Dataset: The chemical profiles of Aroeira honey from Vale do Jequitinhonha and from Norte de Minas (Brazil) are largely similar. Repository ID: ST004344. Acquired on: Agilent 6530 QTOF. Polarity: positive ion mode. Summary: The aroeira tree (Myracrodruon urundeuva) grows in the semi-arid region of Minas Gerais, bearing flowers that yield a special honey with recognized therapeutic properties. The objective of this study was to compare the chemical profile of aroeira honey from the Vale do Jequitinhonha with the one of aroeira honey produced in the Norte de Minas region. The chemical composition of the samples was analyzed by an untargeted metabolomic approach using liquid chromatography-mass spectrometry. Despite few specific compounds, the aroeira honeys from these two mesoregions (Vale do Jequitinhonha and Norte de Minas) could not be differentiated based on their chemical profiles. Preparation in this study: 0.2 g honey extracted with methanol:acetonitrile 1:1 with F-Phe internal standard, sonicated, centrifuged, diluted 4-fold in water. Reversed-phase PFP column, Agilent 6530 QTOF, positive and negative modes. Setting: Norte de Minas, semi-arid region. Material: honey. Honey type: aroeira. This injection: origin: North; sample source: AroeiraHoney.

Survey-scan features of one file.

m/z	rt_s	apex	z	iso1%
773.109	158	1.1e3	-	-
1288.389	158	2.6e3	2	139
1035.809	158	1.6e3	-	-
1355.432	158	1.1e3	-	-
110.070	159	3.1e3	-	-
1272.915	159	1.9e3	2	96
1038.810	159	1.5e3	-	-
1532.985	159	1.4e3	-	-
706.189	159	1.1e3	-	-
1533.486	159	1.0e3	-	-
270.102	159	1.0e3	-	-
482.183	159	4.2e3	-	-
1117.331	159	3.0e3	-	-
1361.423	159	1.8e3	2	103
1030.823	159	1.4e3	-	-
711.200	159	1.3e3	-	-
783.223	159	1.1e3	2	111
1199.358	159	1.0e3	-	-
649.174	159	1.0e3	-	-
1063.263	160	3.6e3	1	47
337.022	160	2.7e3	-	-
901.211	160	2.5e3	-	-
865.748	160	2.4e3	-	-
1047.292	160	2.4e3	1	58
526.148	160	2.3e3	-	-
1101.854	160	2.1e3	-	-
549.095	160	1.3e3	-	-
351.070	160	1.3e3	-	-
850.271	160	1.3e3	-	-
207.030	160	1.3e3	-	-
705.186	160	3.5e3	-	-
280.093	160	2.8e3	-	-
613.162	160	2.1e3	-	-
452.111	160	2.0e3	-	-
439.056	160	2.0e3	-	-
508.163	160	1.9e3	-	-
204.124	160	1.8e3	-	-
263.563	160	1.5e3	-	-
622.171	160	1.4e3	-	-
436.138	160	1.4e3	-	-
